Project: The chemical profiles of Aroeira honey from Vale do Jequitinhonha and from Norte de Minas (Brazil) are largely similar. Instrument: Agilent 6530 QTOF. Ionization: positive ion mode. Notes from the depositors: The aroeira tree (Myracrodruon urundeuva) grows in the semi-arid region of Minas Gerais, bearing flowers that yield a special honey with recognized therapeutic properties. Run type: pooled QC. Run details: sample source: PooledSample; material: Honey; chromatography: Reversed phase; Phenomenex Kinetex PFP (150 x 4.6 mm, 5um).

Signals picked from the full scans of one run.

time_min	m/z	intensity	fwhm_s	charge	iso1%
9.20	199.117	4.8e3	4	-	-
9.20	261.035	3.4e3	5	-	-
9.20	253.053	3.1e3	3	-	-
9.20	105.070	2.7e3	6	-	-
9.20	281.044	2.7e3	3	-	-
9.20	449.196	2.4e3	3	-	-
9.20	393.123	2.0e3	5	-	-
9.20	291.084	1.6e3	5	-	-
9.20	529.192	1.5e3	4	-	-
9.20	182.125	1.3e3	3	-	-
9.20	103.054	1.2e3	7	-	-
9.20	108.996	1.1e3	4	-	-
9.21	239.113	4.8e3	4	-	-
9.21	143.001	4.6e3	4	-	-
9.21	172.101	4.6e3	3	2	32
9.21	208.122	4.6e3	3	-	-
9.21	455.210	4.4e3	4	1	29
9.21	509.173	4.2e3	3	-	-
9.21	199.118	4.2e3	4	-	-
9.21	561.115	4.2e3	3	1	28
9.21	191.075	4.0e3	4	-	-
9.21	415.237	3.7e3	4	1	28
9.21	111.081	3.3e3	4	-	-
9.21	527.230	3.2e3	4	-	-
9.21	511.172	2.8e3	3	-	-
9.21	497.237	2.7e3	4	1	41
9.21	541.224	2.5e3	5	-	-
9.21	119.086	2.3e3	4	-	-
9.21	321.094	2.2e3	5	-	-
9.21	383.033	2.1e3	4	-	-
9.21	221.103	2.0e3	4	-	-
9.21	223.063	2.0e3	5	-	-
9.21	541.110	2.0e3	4	-	-
9.21	249.095	2.0e3	6	-	-
9.21	383.298	2.0e3	6	-	-
9.21	401.247	1.9e3	2	-	-
9.21	193.110	1.9e3	4	-	-
9.21	237.079	1.8e3	5	-	-
9.21	142.948	1.7e3	6	-	-
9.21	365.224	1.5e3	2	-	-
9.21	543.110	1.5e3	3	-	-
9.21	465.237	1.5e3	3	-	-
9.21	533.263	1.4e3	4	-	-
9.21	123.011	1.3e3	4	-	-
9.21	573.143	1.2e3	2	-	-
9.21	551.252	1.2e3	3	-	-
9.21	625.111	1.1e3	4	-	-
9.22	271.064	4.8e3	4	-	-
9.22	387.169	4.0e3	5	-	-
9.22	431.210	3.3e3	3	-	-
9.22	258.126	3.0e3	4	-	-
9.22	309.096	2.5e3	3	-	-
9.22	597.294	2.5e3	4	-	-
9.22	225.058	2.2e3	5	-	-
9.22	623.117	1.7e3	3	-	-
9.22	290.091	1.5e3	4	-	-
9.22	581.263	1.5e3	4	-	-
9.22	240.117	1.4e3	5	-	-
9.22	465.187	1.4e3	5	-	-
9.22	361.136	1.3e3	6	-	-
9.22	323.108	1.2e3	6	-	-
9.22	285.058	1.2e3	3	-	-
9.22	125.031	1.2e3	6	-	-
9.22	409.156	1.1e3	6	-	-
9.23	243.024	2.9e3	5	-	-
9.23	267.067	1.8e3	5	-	-
9.23	124.991	1.4e3	7	-	-
9.23	211.087	1.9e3	2	-	-
9.24	147.056	3.8e3	4	-	-
9.24	308.133	2.4e3	7	-	-
9.24	318.110	2.3e3	4	-	-
9.25	371.169	2.6e3	3	-	-
9.25	284.111	1.3e3	7	-	-
9.26	362.197	2.5e3	3	-	-
9.26	265.023	1.2e3	17	-	-
9.27	258.113	2.7e3	3	-	-
9.27	345.148	1.9e3	6	-	-
9.27	167.107	1.6e3	4	-	-
9.27	399.131	1.2e3	4	-	-
9.27	376.128	1.2e3	8	-	-
9.27	175.920	1.1e3	27	-	-
9.27	139.112	1.1e3	3	-	-
9.27	413.137	1.1e3	5	-	-
9.28	285.124	4.6e3	4	-	-
9.28	264.125	1.2e3	14	-	-
9.28	483.145	1.1e3	10	-	-
9.28	365.104	1.1e3	4	-	-
9.28	513.159	1.6e3	7	-	-
9.29	144.066	4.1e3	5	1	20
9.29	411.163	3.8e3	5	1	21
9.29	215.080	3.6e3	5	-	-
9.29	271.085	3.4e3	5	-	-
9.29	319.174	2.5e3	5	-	-
9.29	257.098	1.9e3	5	-	-
9.29	228.103	1.7e3	6	-	-
9.29	289.129	1.1e3	4	-	-
9.30	215.082	3.7e3	5	-	-
9.30	169.077	2.7e3	5	-	-
9.30	323.112	1.3e3	5	-	-
9.30	469.132	1.2e3	4	-	-
9.31	289.162	2.4e3	6	-	-
9.32	334.108	2.7e3	23	-	-
9.32	337.091	1.7e3	10	-	-
9.32	134.894	1.6e3	9	-	-
9.32	311.139	1.5e3	19	-	-
9.32	158.097	1.1e3	11	-	-
9.33	109.076	1.3e3	7	-	-
9.34	347.084	1.8e3	7	-	-
9.34	150.112	2.2e3	12	-	-
9.34	275.138	1.1e3	6	-	-
9.35	307.176	3.1e3	4	1	28
9.35	279.159	1.6e3	8	-	-
9.35	289.125	1.5e3	7	-	-
9.35	273.184	1.4e3	5	-	-
9.35	317.112	1.2e3	5	-	-
9.36	305.156	1.8e3	36	-	-
9.36	389.175	1.4e3	5	-	-
9.36	132.080	1.4e3	8	-	-
9.36	349.187	1.4e3	5	-	-
9.36	382.147	1.4e3	10	-	-
9.36	275.142	1.2e3	5	-	-
9.37	347.123	3.2e3	15	1	32
9.37	286.202	3.0e3	4	-	-
9.37	217.101	2.8e3	4	-	-
9.37	133.927	2.0e3	26	-	-
9.37	171.092	1.4e3	5	-	-
9.37	167.035	1.4e3	26	-	-
9.38	114.066	1.4e3	8	-	-
9.38	151.076	1.3e3	5	-	-
9.38	367.064	1.2e3	3	-	-
9.38	169.079	1.2e3	2	-	-
9.38	358.154	1.1e3	3	-	-
9.38	223.064	1.1e3	7	-	-
9.39	225.110	1.9e3	4	-	-
9.39	399.127	1.8e3	8	-	-
9.39	123.081	2.6e3	4	-	-
9.39	379.100	2.5e3	6	-	-
9.39	251.015	2.4e3	5	-	-
9.39	418.243	1.9e3	3	-	-
9.39	149.095	1.8e3	4	-	-
9.39	139.076	1.5e3	18	-	-
9.39	369.153	1.5e3	3	-	-
9.39	175.008	1.5e3	5	-	-
9.39	109.069	1.4e3	4	-	-
9.39	403.156	1.4e3	11	-	-
9.39	172.062	1.3e3	6	-	-
9.39	109.028	1.3e3	7	-	-
9.39	119.086	1.1e3	13	-	-
9.39	133.064	1.1e3	9	-	-
9.39	395.075	1.1e3	4	-	-
9.40	359.132	4.8e3	4	1	27
9.40	194.975	4.7e3	5	1	21
9.40	207.138	4.5e3	4	-	-
9.40	191.002	4.1e3	5	-	-
9.40	399.040	3.6e3	4	-	-
9.40	329.172	3.1e3	19	-	-
9.40	249.025	2.7e3	4	-	-
9.40	463.172	2.7e3	13	1	31
9.40	204.010	2.4e3	6	-	-
9.40	316.975	2.3e3	5	-	-
9.40	421.022	2.1e3	3	-	-
9.40	385.051	2.1e3	3	-	-
9.40	229.097	1.5e3	4	-	-
9.40	163.977	1.5e3	3	-	-
9.40	189.128	1.5e3	6	-	-
9.40	313.175	1.4e3	8	-	-
9.40	300.998	1.4e3	6	-	-
9.40	177.994	1.3e3	5	-	-
9.40	338.951	1.2e3	5	-	-
9.40	394.303	1.1e3	12	-	-
9.41	265.003	4.0e3	5	-	-
9.41	315.157	2.8e3	9	-	-
9.41	371.167	2.5e3	6	1	32
9.41	121.027	2.2e3	4	-	-
9.41	153.028	2.1e3	4	-	-
9.41	147.983	1.8e3	5	-	-
9.41	343.134	1.7e3	7	-	-
9.41	123.045	1.6e3	6	-	-
9.41	244.045	1.5e3	5	-	-
9.41	105.044	1.4e3	4	-	-
9.41	245.077	1.3e3	4	-	-
9.41	445.155	1.3e3	11	-	-
9.41	201.125	1.2e3	4	-	-
9.42	391.285	2.6e3	27	-	-
9.42	275.996	1.6e3	5	-	-
9.42	317.154	1.4e3	6	-	-
9.42	382.139	1.1e3	5	-	-
9.42	295.166	1.1e3	10	-	-
9.43	371.228	2.6e3	5	1	29
9.43	345.149	2.0e3	9	-	-
9.43	129.102	1.7e3	18	-	-
9.43	388.253	1.5e3	3	-	-
9.43	216.980	1.1e3	14	-	-
9.44	315.152	2.0e3	11	-	-
9.44	257.132	1.4e3	16	-	-
9.44	174.055	1.1e3	12	-	-
9.44	161.059	2.2e3	13	-	-
9.44	183.091	1.3e3	5	-	-
9.44	317.115	1.2e3	22	-	-
9.44	513.153	1.1e3	3	-	-
